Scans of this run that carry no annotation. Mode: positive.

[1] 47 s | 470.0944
116.071 4
155.038 29
189.025 100
190.027 12
191.020 11
195.074 8
223.071 15
259.078 18

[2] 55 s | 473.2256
110.072 5
116.070 19
155.040 6
167.081 6
179.081 4
188.068 5
195.075 51
196.079 6
213.092 4
223.071 100
224.075 10
241.085 5
249.061 6
294.141 8
322.144 12

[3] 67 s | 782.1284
144.080 100
145.083 10
161.107 21
622.029 18

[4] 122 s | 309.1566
129.025 39
146.032 10
151.038 30
158.058 9
164.046 6
173.053 22
181.050 93
182.051 17
188.048 7
225.074 85
226.082 13
231.065 33
242.056 13
260.069 23
271.095 7
275.090 100
276.094 10
280.118 6

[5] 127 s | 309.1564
104.107 7
129.025 44
146.036 6
151.037 22
173.051 24
176.046 6
181.049 68
182.051 10
188.045 5
225.075 77
226.077 7
231.064 33
232.067 6
242.057 9
260.067 21
275.090 100
276.097 11
280.120 7

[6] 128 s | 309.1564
104.106 5
129.025 34
146.035 6
151.038 27
154.058 4
173.051 18
181.049 59
182.053 6
225.075 72
226.078 8
231.065 26
232.070 5
242.057 6
260.069 15
275.090 100
276.094 13
280.122 5

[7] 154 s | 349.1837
70.065 6
84.080 9
110.069 7
116.070 13
129.101 10
133.079 10
136.074 5
143.080 9
147.091 5
156.077 6
206.116 5
213.124 6
217.088 6
315.154 7
349.183 100

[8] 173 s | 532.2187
110.070 5
129.101 6
143.033 5
251.092 5
265.085 5
275.090 13
293.081 5
325.109 7
342.110 9
357.138 4
473.145 100
474.148 32
475.153 5
532.217 10

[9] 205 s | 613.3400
84.080 13
116.071 11
120.081 11
129.100 10
131.085 8
166.087 13
180.102 14
188.071 8
197.128 9
201.121 8
247.108 9
270.136 7
293.115 8
294.111 17
311.134 12
474.223 8
611.339 9
613.344 100

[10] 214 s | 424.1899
124.074 15
162.091 6
180.100 100
181.104 15
208.097 11
303.169 13

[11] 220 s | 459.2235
124.074 13
157.060 6
180.101 100
181.104 10
244.097 5
290.100 10
303.169 17

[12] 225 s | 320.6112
106.065 9
124.075 8
132.079 4
134.058 15
135.066 10
136.075 4
148.075 100
149.079 14
166.086 73
167.089 9
176.070 21
181.983 4
194.080 43
195.084 9
231.150 5
248.072 7
259.145 6

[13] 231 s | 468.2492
271.143 5
285.159 23
286.162 5
343.164 18
344.172 100
345.175 24
468.249 7

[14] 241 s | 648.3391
124.074 6
148.078 5
166.083 9
180.102 47
301.156 12
303.170 17
343.166 10
345.149 5
400.187 100
401.191 34
402.196 8
410.171 5
468.159 4
523.258 4
525.256 6
591.319 5
597.329 5
648.336 33

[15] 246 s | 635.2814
180.103 5
343.165 63
344.167 18
345.160 9
365.146 19
366.148 7
387.129 100
388.132 28
389.144 13
467.243 7
468.223 12
512.212 54
513.219 15
591.317 24
592.316 15
613.300 19
614.299 9
635.280 61

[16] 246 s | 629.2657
166.085 9
180.101 10
343.166 100
344.170 20
365.146 22
381.111 41
382.116 11
399.122 45
400.129 11
505.189 10
506.198 63
507.198 19
591.313 43
592.323 11
613.300 35
626.357 15
626.847 10
629.267 71

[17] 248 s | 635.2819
166.085 10
180.101 16
301.155 7
303.169 8
343.164 46
344.168 18
345.157 9
365.146 16
387.128 100
388.132 33
389.144 22
468.224 16
511.208 7
512.211 47
513.218 14
591.317 28
613.297 12
635.280 60

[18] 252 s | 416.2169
124.074 6
166.084 8
290.102 100
291.106 20
292.112 5
294.137 12
343.165 9

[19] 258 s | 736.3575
180.101 46
208.096 24
250.108 38
278.175 39
291.169 25
303.098 27
307.130 22
321.107 98
323.123 23
343.164 100
344.170 22
446.192 63
447.195 21
468.178 30
486.188 19
591.316 54
611.270 33
612.267 19

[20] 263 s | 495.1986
124.076 10
148.075 6
166.086 20
180.101 24
204.063 5
209.127 8
273.119 9
289.156 7
303.171 5
333.143 10
334.141 6
343.164 23
344.170 8
439.369 7
475.391 5
492.344 5
493.297 5
495.201 100

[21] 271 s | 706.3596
166.086 4
180.101 4
299.140 5
343.165 8
454.194 5
458.207 100
459.212 28
460.217 6
578.269 4
579.282 4
582.284 7
583.287 5
591.316 5
704.357 5
706.360 52

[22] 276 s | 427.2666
119.087 3
124.075 14
125.083 4
133.097 3
166.085 18
167.089 6
175.143 4
180.101 7
229.128 3
232.099 3
289.149 3
337.233 5
343.165 21
344.166 4
367.149 3
427.265 100

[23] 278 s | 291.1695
129.069 17
158.975 100
159.978 9
160.972 34

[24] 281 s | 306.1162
124.076 6
129.068 22
148.074 37
158.976 100
159.977 5
160.972 78
166.084 8
275.038 9
277.034 6

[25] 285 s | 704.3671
289.118 17
343.165 100
344.169 22
458.209 18
459.211 6
466.234 7
467.240 12
468.247 5
591.317 68
592.320 29
593.324 7

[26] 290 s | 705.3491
290.102 33
292.117 22
343.165 95
344.168 24
415.187 16
453.165 37
454.172 42
455.181 39
456.187 12
467.240 15
507.238 18
578.250 100
579.256 39
580.265 18
591.318 62
592.322 26
703.332 45
705.347 23

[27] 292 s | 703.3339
290.102 9
292.117 5
343.165 24
344.170 6
381.145 9
411.156 4
453.165 35
454.172 41
455.180 40
456.183 12
578.249 100
579.254 39
580.260 11
591.316 21
592.320 7
703.334 37

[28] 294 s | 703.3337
289.117 24
290.101 57
291.113 10
292.118 51
343.165 54
344.170 15
415.188 31
453.166 43
454.174 30
455.182 36
456.191 11
467.239 11
578.252 100
579.254 34
580.264 33
591.320 42
592.317 14
703.337 43

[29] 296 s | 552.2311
180.098 11
395.227 87
396.228 15
413.237 100
414.241 16
430.221 17
431.250 32
432.252 10
449.254 18
475.339 13
493.192 51
494.196 10
511.203 62
512.206 14
529.215 48
530.216 15
549.373 16
550.388 10

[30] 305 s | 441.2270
95.049 96
145.064 100
147.117 51
159.079 65
171.079 53
173.095 59
185.096 99
191.069 54
197.096 52
199.111 48
223.111 47
275.143 52
321.149 45
377.208 49
395.220 54
405.205 65
423.215 51
441.228 58

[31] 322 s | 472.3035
95.085 16
107.084 17
109.100 24
119.086 15
121.101 19
133.100 18
149.132 16
159.116 24
161.131 16
187.147 19
189.163 17
217.159 16
431.241 16
435.246 22
437.340 26
449.258 23
465.245 15
472.303 100

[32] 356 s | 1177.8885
339.268 7
357.278 100
358.282 28
375.289 18
376.292 5
785.593 13
786.597 7

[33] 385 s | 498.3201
124.039 100
125.060 4
151.073 6
184.073 13

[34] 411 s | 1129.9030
323.273 5
341.283 14
359.294 100
360.297 26

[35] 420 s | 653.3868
509.513 3
595.378 3
653.386 100

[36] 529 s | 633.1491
223.063 3
224.063 3
225.051 3
281.051 3
285.009 3
286.008 3
287.007 4
301.063 2
329.241 4
333.119 14
334.119 3
345.116 5
355.070 8
356.071 4
357.068 6
361.026 2
373.095 3
633.149 100

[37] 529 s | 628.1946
149.045 11
207.032 12
223.063 45
224.062 9
225.044 26
266.999 25
281.049 19
285.010 28
286.012 8
287.008 9
299.061 26
333.117 18
341.017 10
355.069 100
356.069 28
357.067 16
359.027 23
371.100 14

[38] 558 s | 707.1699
184.889 3
225.068 3
281.053 4
283.044 3
287.004 3
299.066 3
343.018 3
355.071 3
356.076 6
357.066 10
446.716 3
707.169 100

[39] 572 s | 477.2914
80.949 6
91.056 8
147.116 14
177.011 6
184.888 7
253.041 100
254.044 20
271.058 5
309.104 74
310.106 13
327.120 5
365.166 41
366.173 9
461.257 5

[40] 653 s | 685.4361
685.436 100

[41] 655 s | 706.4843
158.962 5
206.894 3
216.922 7
218.919 3
226.949 9
706.480 100

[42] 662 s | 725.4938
90.980 6
158.963 12
216.920 9
218.918 17
226.949 23
670.602 7
685.436 100
686.444 43
687.451 16
721.980 11
722.231 15
723.993 6
725.496 81

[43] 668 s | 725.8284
80.946 4
158.962 5
216.923 14
218.917 3
226.949 19
352.894 4
409.274 3
685.433 32
686.445 9
687.426 3
722.974 4
724.001 4
724.248 4
725.830 100

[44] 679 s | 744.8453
158.963 6
226.951 12
559.506 8
744.840 100

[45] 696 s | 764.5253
158.960 5
216.920 8
226.952 25
762.245 11
764.526 100

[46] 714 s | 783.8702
187.033 5
226.949 13
438.285 5
766.006 5
781.178 5
783.872 100

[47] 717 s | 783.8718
216.922 14
226.951 21
764.180 5
783.872 100

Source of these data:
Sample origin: Homo sapiens
Acquired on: maXis
Study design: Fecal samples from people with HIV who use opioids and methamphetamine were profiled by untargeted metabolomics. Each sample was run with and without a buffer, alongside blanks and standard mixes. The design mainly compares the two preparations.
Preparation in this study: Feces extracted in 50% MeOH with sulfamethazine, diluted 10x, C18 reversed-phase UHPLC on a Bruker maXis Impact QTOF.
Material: feces
Extract: 50% methanol
Method: C18 RP-UHPLC, Bruker maXis Impact
Clinical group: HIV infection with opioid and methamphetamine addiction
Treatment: no buffer
Project: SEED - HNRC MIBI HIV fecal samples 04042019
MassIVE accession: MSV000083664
